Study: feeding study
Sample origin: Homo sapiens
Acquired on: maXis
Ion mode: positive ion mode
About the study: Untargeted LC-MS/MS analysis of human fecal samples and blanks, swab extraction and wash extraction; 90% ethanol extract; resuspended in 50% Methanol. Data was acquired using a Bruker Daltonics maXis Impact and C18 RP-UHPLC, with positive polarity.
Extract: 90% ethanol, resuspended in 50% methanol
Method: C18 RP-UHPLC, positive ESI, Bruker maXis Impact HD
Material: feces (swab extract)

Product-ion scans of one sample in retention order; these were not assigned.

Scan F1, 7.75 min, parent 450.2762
Ion at 95.086, int. 9 / Ion at 99.043, int. 7 / Ion at 123.043, int. 9 / Ion at 123.080, int. 14 / Ion at 125.060, int. 6 / Ion at 135.115, int. 7 / Ion at 137.058, int. 7 / Ion at 139.076, int. 9 / Ion at 144.056, int. 6 / Ion at 151.030, int. 16 / Ion at 179.027, int. 8 / Ion at 181.084, int. 7 / Ion at 195.100, int. 7 / Ion at 196.051, int. 100 / Ion at 198.048, int. 24 / Ion at 209.080, int. 10 / Ion at 214.062, int. 21 / Ion at 235.130, int. 7 / Ion at 249.108, int. 10 / Ion at 251.126, int. 7 / Ion at 267.124, int. 7 / Ion at 447.345, int. 7

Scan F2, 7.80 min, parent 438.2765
Ion at 95.086, int. 6 / Ion at 109.099, int. 4 / Ion at 121.101, int. 3 / Ion at 123.041, int. 6 / Ion at 123.080, int. 5 / Ion at 123.117, int. 5 / Ion at 137.095, int. 5 / Ion at 144.056, int. 4 / Ion at 151.031, int. 11 / Ion at 153.053, int. 4 / Ion at 179.026, int. 7 / Ion at 179.068, int. 4 / Ion at 179.103, int. 4 / Ion at 193.083, int. 4 / Ion at 196.052, int. 100 / Ion at 197.055, int. 12 / Ion at 198.049, int. 28 / Ion at 209.076, int. 5 / Ion at 214.062, int. 10 / Ion at 216.059, int. 4 / Ion at 223.097, int. 3 / Ion at 251.124, int. 3

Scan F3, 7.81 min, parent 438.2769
Ion at 109.100, int. 7 / Ion at 123.041, int. 14 / Ion at 123.080, int. 10 / Ion at 123.115, int. 5 / Ion at 137.097, int. 4 / Ion at 144.056, int. 7 / Ion at 151.031, int. 14 / Ion at 152.035, int. 4 / Ion at 153.028, int. 4 / Ion at 179.025, int. 8 / Ion at 179.067, int. 4 / Ion at 181.084, int. 7 / Ion at 193.084, int. 5 / Ion at 195.097, int. 5 / Ion at 196.052, int. 100 / Ion at 197.033, int. 8 / Ion at 197.055, int. 9 / Ion at 198.049, int. 30 / Ion at 209.078, int. 6 / Ion at 214.063, int. 10 / Ion at 235.132, int. 4 / Ion at 237.112, int. 8

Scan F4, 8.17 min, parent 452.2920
Ion at 123.080, int. 3 / Ion at 144.057, int. 5 / Ion at 151.031, int. 13 / Ion at 179.026, int. 9 / Ion at 193.084, int. 4 / Ion at 196.052, int. 100 / Ion at 197.054, int. 12 / Ion at 198.049, int. 35 / Ion at 199.053, int. 3 / Ion at 209.078, int. 4 / Ion at 214.063, int. 13

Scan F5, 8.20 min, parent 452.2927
Ion at 95.085, int. 3 / Ion at 123.080, int. 5 / Ion at 144.057, int. 7 / Ion at 151.031, int. 15 / Ion at 153.028, int. 3 / Ion at 179.024, int. 7 / Ion at 196.052, int. 100 / Ion at 197.054, int. 13 / Ion at 198.049, int. 27 / Ion at 214.062, int. 10 / Ion at 216.059, int. 5

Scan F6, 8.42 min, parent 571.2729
Ion at 95.086, int. 25 / Ion at 97.065, int. 41 / Ion at 123.041, int. 100 / Ion at 123.080, int. 40 / Ion at 137.056, int. 45 / Ion at 139.075, int. 26 / Ion at 179.068, int. 25 / Ion at 181.084, int. 79 / Ion at 195.100, int. 39 / Ion at 197.078, int. 71 / Ion at 209.077, int. 39 / Ion at 221.113, int. 26 / Ion at 237.110, int. 59 / Ion at 251.124, int. 26 / Ion at 255.120, int. 55 / Ion at 267.121, int. 36 / Ion at 283.116, int. 27 / Ion at 295.152, int. 32 / Ion at 309.131, int. 25 / Ion at 311.145, int. 36 / Ion at 313.161, int. 26 / Ion at 329.158, int. 40

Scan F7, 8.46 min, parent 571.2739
Ion at 123.042, int. 100 / Ion at 137.057, int. 36 / Ion at 179.069, int. 27 / Ion at 181.083, int. 44 / Ion at 193.083, int. 30 / Ion at 195.100, int. 47 / Ion at 197.080, int. 48 / Ion at 209.079, int. 38 / Ion at 211.095, int. 26 / Ion at 223.092, int. 50 / Ion at 237.108, int. 49 / Ion at 251.126, int. 26 / Ion at 255.122, int. 31 / Ion at 267.120, int. 39 / Ion at 295.153, int. 31 / Ion at 309.129, int. 25 / Ion at 311.146, int. 47 / Ion at 323.149, int. 26 / Ion at 325.161, int. 28 / Ion at 329.154, int. 47 / Ion at 569.288, int. 31 / Ion at 571.276, int. 25

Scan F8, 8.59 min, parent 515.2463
Ion at 97.066, int. 28 / Ion at 99.045, int. 24 / Ion at 123.041, int. 100 / Ion at 123.080, int. 40 / Ion at 137.057, int. 31 / Ion at 137.095, int. 30 / Ion at 181.083, int. 39 / Ion at 195.098, int. 41 / Ion at 197.078, int. 50 / Ion at 209.080, int. 45 / Ion at 211.093, int. 20 / Ion at 221.115, int. 23 / Ion at 223.094, int. 26 / Ion at 237.107, int. 39 / Ion at 253.139, int. 20 / Ion at 255.120, int. 34 / Ion at 256.263, int. 24 / Ion at 267.120, int. 33 / Ion at 271.116, int. 21 / Ion at 325.160, int. 23 / Ion at 512.498, int. 20 / Ion at 513.269, int. 21

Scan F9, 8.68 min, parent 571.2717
Ion at 123.041, int. 100 / Ion at 123.081, int. 39 / Ion at 137.058, int. 55 / Ion at 181.084, int. 49 / Ion at 193.084, int. 27 / Ion at 195.099, int. 38 / Ion at 197.077, int. 53 / Ion at 209.078, int. 51 / Ion at 211.096, int. 37 / Ion at 223.095, int. 31 / Ion at 237.110, int. 43 / Ion at 253.102, int. 41 / Ion at 255.122, int. 32 / Ion at 265.106, int. 31 / Ion at 267.119, int. 34 / Ion at 295.151, int. 38 / Ion at 309.171, int. 27 / Ion at 311.147, int. 31 / Ion at 313.162, int. 27 / Ion at 323.147, int. 34 / Ion at 329.158, int. 52 / Ion at 569.297, int. 30

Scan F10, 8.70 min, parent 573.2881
Ion at 97.065, int. 39 / Ion at 123.042, int. 100 / Ion at 123.081, int. 43 / Ion at 137.058, int. 37 / Ion at 179.105, int. 32 / Ion at 181.082, int. 57 / Ion at 183.062, int. 27 / Ion at 193.083, int. 32 / Ion at 195.100, int. 57 / Ion at 197.078, int. 75 / Ion at 209.078, int. 37 / Ion at 223.093, int. 33 / Ion at 237.110, int. 39 / Ion at 253.103, int. 32 / Ion at 253.139, int. 31 / Ion at 255.120, int. 65 / Ion at 267.121, int. 48 / Ion at 295.152, int. 33 / Ion at 311.145, int. 29 / Ion at 325.161, int. 25 / Ion at 329.158, int. 60 / Ion at 571.264, int. 26

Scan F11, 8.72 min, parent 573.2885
Ion at 123.042, int. 100 / Ion at 123.080, int. 41 / Ion at 125.060, int. 26 / Ion at 137.058, int. 76 / Ion at 179.068, int. 23 / Ion at 181.083, int. 79 / Ion at 183.062, int. 25 / Ion at 193.084, int. 31 / Ion at 195.099, int. 25 / Ion at 197.079, int. 57 / Ion at 211.094, int. 25 / Ion at 237.109, int. 52 / Ion at 251.123, int. 25 / Ion at 253.105, int. 25 / Ion at 255.121, int. 59 / Ion at 295.152, int. 35 / Ion at 311.146, int. 33 / Ion at 313.163, int. 30 / Ion at 323.143, int. 22 / Ion at 325.161, int. 22 / Ion at 329.158, int. 65 / Ion at 571.428, int. 23

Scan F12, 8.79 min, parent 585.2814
Ion at 123.042, int. 9 / Ion at 123.080, int. 4 / Ion at 137.058, int. 7 / Ion at 181.084, int. 7 / Ion at 193.083, int. 3 / Ion at 197.078, int. 5 / Ion at 209.079, int. 9 / Ion at 223.094, int. 4 / Ion at 237.109, int. 5 / Ion at 251.126, int. 3 / Ion at 253.142, int. 3 / Ion at 255.121, int. 3 / Ion at 267.119, int. 5 / Ion at 295.154, int. 4 / Ion at 299.139, int. 100 / Ion at 300.143, int. 18 / Ion at 301.155, int. 32 / Ion at 302.156, int. 4 / Ion at 311.147, int. 3 / Ion at 323.146, int. 5 / Ion at 329.158, int. 9 / Ion at 341.160, int. 4
